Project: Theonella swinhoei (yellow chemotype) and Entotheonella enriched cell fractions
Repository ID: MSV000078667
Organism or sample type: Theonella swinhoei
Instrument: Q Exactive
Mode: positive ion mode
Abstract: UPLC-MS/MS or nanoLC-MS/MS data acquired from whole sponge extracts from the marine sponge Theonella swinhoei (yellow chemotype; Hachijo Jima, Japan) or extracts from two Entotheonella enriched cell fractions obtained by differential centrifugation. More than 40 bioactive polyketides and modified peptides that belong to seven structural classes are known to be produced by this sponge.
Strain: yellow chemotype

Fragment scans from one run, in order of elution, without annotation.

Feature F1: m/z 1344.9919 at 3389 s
135.117 (65), 173.132 (134), 177.164 (135), 184.073 (107), 189.164 (54), 259.242 (126), 361.273 (109), 363.289 (44), 383.140 (55), 439.203 (282), 440.206 (134), 495.265 (999), 496.269 (515), 497.272 (107), 551.328 (933), 552.331 (519), 553.334 (129), 607.391 (339), 608.394 (214), 609.397 (57), 663.453 (67), 685.433 (74)

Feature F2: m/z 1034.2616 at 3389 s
167.056 (159), 184.073 (442), 225.043 (346), 239.095 (213), 285.009 (189), 299.062 (453), 355.069 (155), 359.028 (253), 439.203 (279), 495.266 (999), 496.269 (390), 513.349 (812), 514.353 (414), 515.364 (571), 516.369 (192), 551.329 (798), 552.333 (315), 569.412 (393), 570.415 (200), 571.425 (200), 607.392 (311), 608.395 (144)

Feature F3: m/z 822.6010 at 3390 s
115.076 (97), 117.091 (94), 124.112 (127), 149.023 (54), 175.133 (54), 184.073 (107), 222.089 (999), 227.200 (61), 719.351 (43), 747.347 (62)

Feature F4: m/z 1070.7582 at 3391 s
149.023 (224), 439.203 (217), 440.206 (56), 495.266 (780), 496.269 (257), 551.328 (999), 552.332 (369), 553.336 (51), 607.391 (372), 608.394 (146), 663.453 (60)

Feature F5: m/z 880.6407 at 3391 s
133.086 (572), 149.023 (779), 157.122 (291), 175.133 (548), 177.164 (321), 184.073 (758), 217.105 (316), 225.043 (517), 227.200 (267), 285.009 (294), 299.061 (647), 307.263 (446), 327.288 (279), 355.070 (294), 359.028 (285), 495.266 (325), 551.328 (408), 607.392 (281), 662.319 (277), 719.353 (316), 734.379 (302), 763.378 (999)

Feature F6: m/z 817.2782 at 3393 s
175.133 (515), 177.164 (245), 184.073 (999), 212.068 (345), 223.064 (481), 225.043 (600), 233.174 (275), 239.094 (367), 255.232 (599), 259.242 (346), 285.009 (543), 299.061 (734), 300.062 (234), 307.263 (233), 309.278 (562), 355.070 (451), 356.070 (172), 359.028 (465), 361.273 (412), 428.388 (331), 551.327 (193), 685.434 (509)

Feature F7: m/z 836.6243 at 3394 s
173.079 (115), 175.133 (191), 184.073 (258), 233.175 (119), 234.089 (320), 236.105 (439), 285.010 (92), 299.062 (147), 307.263 (96), 355.069 (103), 359.028 (92), 361.274 (100), 679.323 (158), 685.434 (999), 686.438 (597), 687.504 (488), 688.502 (255), 718.380 (172), 719.363 (126), 734.384 (139), 735.384 (260), 736.387 (137)

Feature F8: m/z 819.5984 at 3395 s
175.133 (360), 177.164 (143), 184.073 (999), 223.064 (177), 225.043 (288), 233.175 (157), 255.232 (377), 285.009 (239), 299.061 (329), 300.062 (128), 307.263 (172), 309.279 (336), 355.070 (212), 359.028 (293), 428.388 (216), 551.329 (144), 685.434 (390), 686.437 (169), 719.352 (314), 734.386 (132), 747.347 (495), 762.372 (283)

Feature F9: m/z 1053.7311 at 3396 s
89.060 (72), 113.060 (65), 129.055 (48), 147.065 (49), 149.023 (761), 150.027 (54), 167.034 (60), 389.388 (86), 439.203 (131), 440.206 (48), 495.265 (456), 496.269 (191), 551.328 (999), 552.331 (473), 553.334 (79), 607.391 (212), 608.394 (127), 685.434 (43)

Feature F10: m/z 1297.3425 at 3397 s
91.058 (527), 95.086 (144), 113.060 (284), 125.071 (139), 167.056 (377), 184.073 (719), 223.064 (223), 225.043 (553), 227.022 (116), 268.978 (123), 285.009 (876), 286.010 (201), 299.061 (999), 300.062 (220), 303.020 (164), 355.070 (513), 356.071 (169), 359.028 (751), 360.029 (234), 361.026 (134), 495.266 (141), 551.329 (252)

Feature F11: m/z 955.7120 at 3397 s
133.086 (432), 149.023 (509), 157.122 (214), 163.112 (248), 167.056 (224), 175.133 (423), 177.164 (215), 184.073 (396), 225.043 (563), 227.201 (194), 239.093 (197), 278.284 (999), 285.009 (234), 299.062 (611), 300.062 (200), 307.263 (330), 355.070 (237), 359.028 (379), 413.267 (314), 495.267 (209), 551.329 (433), 607.391 (301)

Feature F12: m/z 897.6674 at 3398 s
133.086 (111), 149.023 (125), 157.122 (104), 175.133 (201), 184.073 (109), 225.042 (111), 264.268 (346), 265.251 (179), 282.279 (999), 283.284 (143), 299.061 (138), 300.289 (871), 301.293 (137), 495.266 (122), 551.329 (310), 552.331 (89), 607.391 (250), 608.395 (92), 620.598 (351), 621.600 (148), 638.609 (811), 639.612 (305)

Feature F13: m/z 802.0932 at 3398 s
115.076 (92), 117.091 (104), 149.023 (999), 150.027 (275), 167.034 (130), 175.133 (52), 184.073 (79), 189.016 (46), 196.073 (162), 223.063 (61), 225.043 (45), 301.141 (237), 413.266 (702), 414.269 (79), 685.434 (103)

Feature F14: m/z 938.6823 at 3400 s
133.086 (760), 149.023 (610), 167.055 (436), 173.060 (251), 175.133 (371), 177.164 (247), 184.073 (523), 223.063 (267), 225.043 (999), 227.200 (334), 239.095 (316), 285.009 (355), 299.061 (996), 300.062 (276), 307.263 (499), 355.070 (421), 359.028 (532), 495.266 (335), 497.343 (269), 551.328 (798), 552.334 (309), 607.391 (509)

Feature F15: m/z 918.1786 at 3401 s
133.086 (158), 149.023 (145), 157.122 (72), 175.133 (142), 177.164 (67), 184.074 (114), 225.043 (142), 285.009 (68), 299.061 (170), 307.263 (119), 359.028 (92), 393.351 (258), 411.362 (999), 412.365 (299), 441.355 (154), 459.365 (242), 495.265 (84), 547.235 (127), 551.328 (171), 607.254 (105), 607.392 (114), 660.590 (107)

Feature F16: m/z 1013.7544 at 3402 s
149.023 (297), 177.164 (332), 184.073 (289), 225.043 (469), 239.105 (281), 259.242 (358), 285.009 (245), 299.061 (539), 299.258 (399), 313.273 (348), 359.028 (330), 361.274 (351), 411.362 (249), 495.267 (271), 513.349 (432), 515.365 (323), 551.329 (446), 552.332 (303), 607.392 (316), 608.394 (250), 685.435 (999), 686.438 (257)

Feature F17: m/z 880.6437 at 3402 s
133.086 (608), 149.023 (999), 157.122 (241), 167.056 (218), 175.133 (433), 184.073 (508), 217.105 (265), 223.063 (207), 225.043 (490), 227.201 (206), 285.009 (270), 299.062 (529), 307.263 (375), 327.289 (369), 355.070 (284), 359.027 (304), 495.266 (243), 551.328 (483), 607.391 (372), 719.349 (211), 734.380 (292), 763.377 (536)

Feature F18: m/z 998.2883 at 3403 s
167.055 (107), 225.043 (162), 285.009 (300), 286.010 (90), 299.061 (351), 299.258 (197), 300.062 (107), 303.020 (65), 355.070 (267), 356.070 (105), 359.028 (362), 360.029 (144), 361.026 (87), 439.203 (95), 495.265 (462), 496.269 (134), 523.472 (89), 551.328 (999), 552.332 (335), 607.391 (522), 608.394 (190), 663.453 (114)

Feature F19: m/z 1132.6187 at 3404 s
184.073 (433), 212.103 (608), 225.043 (252), 243.109 (208), 258.108 (479), 259.091 (271), 276.119 (214), 285.009 (270), 299.062 (412), 316.165 (226), 340.162 (340), 355.069 (222), 355.124 (170), 359.028 (373), 361.273 (173), 487.214 (452), 551.329 (308), 607.391 (208), 686.438 (222), 687.501 (999), 688.501 (899), 689.505 (421)

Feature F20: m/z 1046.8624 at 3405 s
87.045 (47), 89.060 (128), 91.058 (94), 113.060 (103), 167.056 (47), 184.073 (67), 225.043 (54), 239.107 (999), 240.110 (162), 241.122 (124), 299.062 (61), 551.329 (49)

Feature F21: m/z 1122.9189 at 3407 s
89.060 (70), 113.060 (65), 135.117 (82), 177.164 (222), 184.073 (75), 189.164 (93), 259.242 (198), 361.273 (177), 439.203 (117), 495.265 (471), 496.269 (153), 551.328 (999), 552.331 (383), 553.335 (50), 607.390 (418), 608.394 (165), 663.453 (85), 664.456 (40)

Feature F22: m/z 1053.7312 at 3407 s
87.045 (50), 89.060 (105), 91.058 (47), 113.060 (97), 129.055 (51), 149.023 (915), 150.027 (71), 167.034 (75), 439.203 (163), 440.206 (41), 495.265 (515), 496.269 (193), 551.328 (999), 552.331 (458), 553.335 (75), 607.390 (208), 608.394 (131)

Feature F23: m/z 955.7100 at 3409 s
133.086 (621), 149.023 (803), 157.122 (349), 167.056 (338), 175.133 (698), 177.164 (345), 184.073 (348), 225.043 (846), 227.201 (303), 233.174 (297), 239.095 (356), 278.284 (999), 283.263 (573), 285.010 (369), 299.062 (808), 307.263 (419), 355.069 (381), 359.028 (497), 413.266 (426), 446.295 (583), 447.293 (465), 551.328 (376)

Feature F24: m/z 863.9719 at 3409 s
184.073 (58), 210.053 (54), 223.063 (60), 225.043 (95), 233.175 (54), 283.264 (47), 285.009 (51), 299.061 (99), 307.263 (83), 311.294 (77), 313.273 (333), 314.277 (58), 355.070 (58), 359.028 (69), 411.362 (999), 412.365 (183), 448.284 (64), 454.404 (138), 455.408 (47)

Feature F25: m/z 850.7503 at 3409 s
71.086 (165), 87.045 (50), 117.091 (50), 149.023 (999), 150.027 (80), 167.034 (124)

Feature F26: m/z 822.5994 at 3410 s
115.076 (355), 117.091 (375), 119.086 (83), 124.112 (152), 133.086 (100), 149.023 (131), 157.122 (101), 175.133 (185), 184.073 (251), 222.089 (999), 225.043 (62), 227.200 (217), 233.174 (63), 255.232 (60), 299.062 (65), 307.263 (82), 359.028 (54), 431.318 (69), 465.427 (135), 719.351 (65), 747.345 (89), 748.350 (51)

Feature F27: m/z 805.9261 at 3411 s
175.133 (124), 184.073 (526), 189.016 (49), 223.064 (42), 225.042 (42), 227.200 (109), 233.175 (67), 299.062 (70), 301.141 (331), 302.144 (102), 307.263 (50), 413.266 (999), 414.269 (534), 415.272 (112), 447.292 (43)

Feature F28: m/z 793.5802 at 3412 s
113.060 (159), 115.076 (429), 117.091 (522), 125.000 (64), 130.159 (999), 131.163 (105), 133.086 (114), 149.023 (125), 157.122 (148), 168.078 (76), 175.133 (289), 177.164 (41), 184.073 (987), 185.077 (69), 227.200 (146), 233.175 (106), 255.232 (43), 299.061 (42), 307.263 (68), 413.266 (42), 465.428 (52), 495.264 (42)

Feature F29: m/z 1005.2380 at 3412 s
167.056 (94), 177.164 (203), 189.164 (101), 225.043 (227), 259.242 (288), 283.262 (87), 285.009 (98), 299.061 (260), 309.279 (999), 310.282 (250), 355.070 (86), 359.028 (117), 361.273 (424), 362.277 (108), 439.203 (183), 446.295 (149), 495.266 (633), 496.269 (280), 551.329 (382), 552.331 (172), 563.466 (135), 607.391 (153)

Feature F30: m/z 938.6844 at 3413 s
133.086 (491), 149.024 (326), 167.056 (276), 175.133 (223), 184.074 (176), 223.063 (220), 225.043 (608), 227.200 (202), 239.105 (170), 255.232 (315), 283.263 (999), 284.266 (458), 285.009 (240), 296.294 (195), 299.062 (634), 300.062 (189), 307.263 (352), 311.294 (236), 355.070 (303), 359.028 (320), 411.360 (158), 497.345 (169)

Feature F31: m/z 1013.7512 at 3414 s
149.023 (318), 167.056 (257), 175.133 (240), 177.164 (413), 184.073 (222), 225.043 (636), 239.105 (414), 259.242 (481), 285.009 (331), 299.062 (781), 299.258 (954), 300.062 (228), 313.273 (999), 355.070 (303), 359.028 (434), 361.274 (432), 411.362 (316), 495.266 (212), 513.349 (463), 537.487 (510), 551.331 (214), 685.435 (358)

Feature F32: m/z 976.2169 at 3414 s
149.023 (988), 167.056 (219), 175.133 (229), 177.164 (265), 184.073 (229), 225.043 (546), 239.105 (344), 241.122 (294), 283.263 (999), 285.009 (231), 299.061 (648), 307.263 (310), 309.279 (731), 312.326 (263), 355.070 (214), 359.028 (292), 446.294 (225), 495.266 (339), 537.250 (675), 538.253 (298), 551.331 (346), 552.332 (229)

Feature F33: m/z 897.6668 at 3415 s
133.086 (460), 149.023 (484), 157.122 (330), 175.133 (671), 184.073 (200), 225.043 (380), 233.174 (251), 264.268 (353), 282.279 (921), 285.009 (232), 299.062 (434), 300.289 (999), 307.263 (278), 355.070 (205), 359.028 (224), 446.288 (305), 447.292 (500), 551.330 (237), 620.597 (299), 636.629 (313), 638.610 (603), 639.614 (255)

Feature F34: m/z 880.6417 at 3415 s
123.117 (148), 133.086 (395), 149.023 (765), 157.122 (211), 167.056 (182), 175.133 (400), 177.164 (145), 184.073 (216), 225.043 (365), 278.284 (167), 285.009 (165), 296.295 (490), 299.061 (401), 299.258 (269), 307.263 (268), 314.305 (956), 355.069 (170), 359.028 (196), 604.603 (158), 622.613 (999), 623.617 (221), 763.378 (231)

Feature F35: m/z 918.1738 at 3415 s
133.086 (93), 149.023 (74), 157.122 (42), 175.133 (82), 225.043 (97), 285.010 (40), 299.062 (111), 299.257 (45), 307.263 (56), 359.028 (52), 393.352 (135), 411.362 (999), 412.365 (335), 441.356 (87), 447.293 (61), 459.366 (131), 547.233 (79), 607.255 (62)

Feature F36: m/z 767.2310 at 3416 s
159.138 (46), 167.034 (126), 168.078 (85), 175.133 (448), 176.137 (49), 177.164 (66), 184.073 (999), 185.079 (177), 186.077 (58), 187.075 (57), 199.169 (60), 227.200 (124), 233.175 (221), 255.232 (41), 281.117 (61), 299.062 (41), 307.263 (76), 341.305 (119)

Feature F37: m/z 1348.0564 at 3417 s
95.086 (102), 109.102 (98), 113.060 (118), 121.101 (66), 125.133 (159), 135.117 (432), 149.132 (84), 163.148 (95), 177.164 (999), 178.167 (144), 184.073 (294), 189.164 (425), 190.167 (79), 259.242 (944), 260.245 (224), 269.226 (104), 361.273 (788), 362.277 (216), 363.288 (116), 495.266 (92), 551.329 (80), 685.431 (91)

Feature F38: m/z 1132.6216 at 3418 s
167.056 (348), 184.073 (477), 212.103 (745), 225.043 (447), 239.093 (285), 243.108 (250), 258.108 (622), 259.092 (392), 276.118 (262), 285.009 (412), 299.062 (723), 316.166 (263), 340.161 (422), 355.070 (322), 359.028 (560), 361.273 (204), 418.995 (420), 487.215 (502), 687.496 (691), 688.500 (999), 689.508 (684), 690.512 (315)

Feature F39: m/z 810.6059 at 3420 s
113.060 (278), 115.076 (852), 117.091 (999), 133.086 (228), 149.023 (306), 150.113 (224), 157.122 (325), 175.133 (627), 184.073 (435), 185.080 (97), 191.143 (575), 210.089 (280), 227.200 (135), 233.175 (292), 299.062 (86), 307.263 (114), 495.265 (103), 549.313 (166), 626.451 (85), 643.354 (98), 699.419 (142), 739.447 (87)

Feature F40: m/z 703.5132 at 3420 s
149.023 (455), 157.122 (379), 168.078 (574), 175.133 (999), 227.200 (380), 233.175 (457), 255.232 (185), 283.263 (206), 285.009 (143), 297.257 (240), 299.062 (154), 307.263 (121), 312.326 (503), 355.070 (137), 359.027 (131), 447.293 (164), 535.336 (156), 563.503 (636), 564.506 (241), 591.398 (137), 621.416 (130), 679.461 (128)

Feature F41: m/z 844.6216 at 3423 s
175.133 (999), 177.164 (265), 184.073 (467), 187.006 (250), 191.143 (364), 205.016 (197), 223.063 (273), 225.043 (554), 233.175 (526), 239.092 (160), 259.242 (228), 283.263 (329), 285.009 (223), 299.062 (585), 307.263 (666), 355.070 (270), 359.028 (366), 361.274 (171), 446.294 (203), 447.292 (516), 505.444 (264), 551.329 (191)

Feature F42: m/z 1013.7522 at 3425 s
149.023 (227), 167.056 (417), 175.133 (308), 177.164 (515), 184.073 (228), 189.164 (225), 225.043 (701), 239.092 (276), 259.242 (662), 285.009 (583), 299.061 (999), 299.258 (497), 300.062 (257), 313.273 (591), 355.070 (574), 356.070 (217), 359.028 (797), 360.028 (264), 361.273 (518), 418.996 (210), 513.351 (214), 537.487 (315)

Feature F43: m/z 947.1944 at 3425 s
133.086 (58), 149.023 (999), 150.027 (47), 167.034 (146), 167.056 (48), 175.133 (51), 177.164 (50), 184.073 (42), 225.043 (75), 259.242 (53), 285.009 (54), 299.061 (119), 299.258 (117), 307.263 (46), 355.069 (43), 359.028 (69), 361.273 (44), 495.266 (49), 523.472 (66)

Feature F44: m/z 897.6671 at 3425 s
133.086 (536), 149.023 (444), 157.122 (454), 175.133 (978), 184.073 (294), 225.043 (437), 233.175 (350), 264.268 (342), 281.247 (338), 282.279 (956), 299.062 (500), 299.258 (438), 300.290 (999), 307.263 (367), 313.273 (286), 359.029 (236), 446.286 (233), 447.292 (512), 620.599 (365), 636.627 (291), 638.610 (750), 639.614 (281)

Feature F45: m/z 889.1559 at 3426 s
167.056 (223), 175.133 (147), 223.063 (106), 225.043 (306), 239.095 (247), 285.010 (267), 299.062 (382), 300.062 (100), 355.070 (144), 359.028 (477), 360.029 (141), 447.294 (95), 505.222 (98), 517.223 (135), 533.218 (999), 534.221 (394), 551.229 (112), 561.213 (252), 562.217 (89), 593.239 (471), 594.242 (190), 611.250 (207)

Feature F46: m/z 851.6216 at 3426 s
133.086 (42), 149.023 (999), 150.027 (119), 157.122 (41), 167.034 (147), 175.133 (74), 225.043 (50), 285.010 (89), 286.009 (40), 299.062 (100), 355.070 (75), 356.071 (42), 359.028 (82), 360.029 (46), 361.026 (41), 413.266 (77)

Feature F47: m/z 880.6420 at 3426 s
123.117 (111), 133.086 (230), 149.023 (320), 157.122 (111), 175.133 (219), 177.164 (89), 184.073 (132), 225.043 (185), 278.284 (107), 282.279 (300), 296.295 (242), 299.062 (188), 299.258 (351), 300.289 (468), 307.263 (146), 314.305 (495), 359.028 (95), 523.471 (121), 604.603 (148), 622.613 (999), 623.617 (203), 763.379 (90)

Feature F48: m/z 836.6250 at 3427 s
175.133 (307), 177.164 (104), 184.073 (213), 225.043 (130), 227.200 (101), 233.174 (156), 234.089 (197), 259.242 (123), 285.009 (139), 299.061 (196), 307.263 (154), 355.069 (147), 359.028 (136), 361.273 (96), 393.297 (91), 446.295 (999), 447.293 (599), 448.297 (141), 685.434 (168), 686.438 (95), 687.497 (551), 688.500 (273)

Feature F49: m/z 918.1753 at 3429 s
133.086 (151), 149.023 (199), 157.122 (88), 167.055 (67), 175.133 (160), 184.073 (94), 225.043 (183), 283.263 (981), 284.266 (193), 285.009 (73), 299.062 (189), 299.258 (156), 307.263 (136), 309.279 (999), 310.282 (228), 359.028 (95), 411.361 (66), 547.234 (314), 548.238 (140), 606.246 (75), 607.255 (236), 608.258 (112)

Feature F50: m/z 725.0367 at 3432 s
223.063 (809), 225.043 (452), 227.200 (280), 233.175 (667), 236.149 (448), 239.094 (250), 297.257 (299), 299.061 (341), 307.262 (221), 382.404 (266), 447.292 (248), 456.367 (312), 470.385 (304), 474.379 (815), 475.383 (215), 486.379 (256), 488.394 (999), 489.397 (237), 495.266 (428), 496.269 (191), 505.335 (237), 551.328 (250)

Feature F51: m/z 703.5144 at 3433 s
149.023 (148), 157.122 (168), 168.078 (243), 175.133 (424), 184.073 (70), 227.200 (202), 233.175 (176), 255.232 (919), 256.235 (120), 283.263 (999), 284.266 (142), 297.257 (98), 299.061 (58), 311.292 (73), 312.326 (181), 357.263 (152), 447.293 (65), 563.504 (184), 564.507 (80), 565.518 (64), 621.418 (73), 679.461 (73)

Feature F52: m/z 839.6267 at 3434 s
117.091 (999), 133.086 (251), 149.023 (315), 157.122 (388), 159.138 (87), 175.133 (728), 177.164 (92), 184.073 (181), 222.089 (425), 225.043 (136), 227.201 (593), 233.175 (287), 238.084 (151), 299.062 (154), 307.263 (161), 361.274 (89), 446.295 (121), 447.294 (250), 687.498 (312), 688.499 (190), 689.509 (302), 690.514 (144)

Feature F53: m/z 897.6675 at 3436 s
133.086 (608), 149.023 (535), 157.122 (512), 175.133 (999), 184.073 (258), 225.043 (475), 227.200 (203), 233.175 (416), 264.269 (302), 282.279 (895), 285.009 (236), 299.062 (510), 299.258 (472), 300.290 (712), 307.263 (402), 309.279 (267), 359.028 (279), 507.451 (217), 523.471 (263), 620.597 (301), 638.609 (582), 639.612 (235)

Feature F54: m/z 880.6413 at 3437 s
133.086 (360), 149.023 (709), 157.122 (152), 167.056 (162), 175.133 (249), 184.073 (168), 223.063 (141), 225.043 (306), 262.253 (316), 264.269 (151), 281.295 (145), 282.278 (999), 283.286 (245), 285.009 (184), 299.062 (310), 299.258 (244), 300.289 (550), 307.263 (241), 314.306 (206), 359.029 (173), 600.571 (142), 622.613 (929)

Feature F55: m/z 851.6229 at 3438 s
119.086 (86), 133.086 (102), 149.023 (999), 150.027 (109), 157.122 (89), 167.034 (146), 167.056 (66), 175.133 (168), 184.074 (71), 225.043 (95), 227.200 (69), 233.175 (66), 285.009 (156), 299.062 (173), 300.062 (67), 307.263 (65), 355.070 (106), 356.070 (66), 359.028 (149), 360.029 (76), 361.026 (78), 413.266 (85)

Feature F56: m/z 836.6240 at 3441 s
175.133 (499), 177.164 (316), 184.073 (240), 189.164 (146), 222.089 (729), 225.043 (215), 227.200 (116), 233.174 (253), 259.242 (386), 260.245 (134), 285.010 (175), 299.061 (326), 307.263 (218), 355.069 (217), 359.028 (219), 361.273 (213), 363.289 (318), 446.295 (145), 447.293 (221), 685.435 (167), 687.496 (999), 688.499 (482)

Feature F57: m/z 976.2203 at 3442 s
135.081 (146), 149.023 (999), 167.056 (194), 175.133 (191), 177.164 (206), 184.074 (165), 225.043 (427), 239.095 (180), 259.242 (155), 282.278 (227), 283.262 (266), 285.009 (173), 299.062 (497), 307.263 (233), 309.279 (280), 355.070 (181), 359.029 (255), 361.273 (146), 416.147 (183), 453.218 (139), 585.535 (141), 637.459 (309)

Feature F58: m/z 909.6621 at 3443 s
133.086 (113), 149.024 (89), 175.133 (123), 225.043 (139), 255.232 (140), 266.284 (103), 278.284 (338), 279.268 (181), 282.278 (114), 283.262 (505), 284.265 (105), 285.009 (239), 296.294 (999), 299.061 (275), 307.262 (79), 311.294 (104), 314.305 (818), 355.069 (180), 359.028 (191), 360.028 (80), 634.613 (458), 652.623 (961)

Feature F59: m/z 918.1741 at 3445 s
133.086 (65), 149.023 (77), 175.133 (56), 225.043 (63), 283.263 (999), 284.265 (235), 299.061 (66), 307.263 (44), 309.279 (976), 310.282 (228)

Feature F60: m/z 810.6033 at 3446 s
113.060 (242), 115.076 (788), 117.091 (974), 118.095 (67), 133.086 (187), 149.023 (306), 150.112 (79), 157.122 (306), 159.138 (69), 175.133 (606), 177.164 (81), 184.073 (386), 185.080 (77), 191.143 (120), 196.073 (999), 225.043 (68), 227.200 (115), 233.175 (256), 247.206 (69), 255.232 (64), 307.263 (118), 309.278 (86)
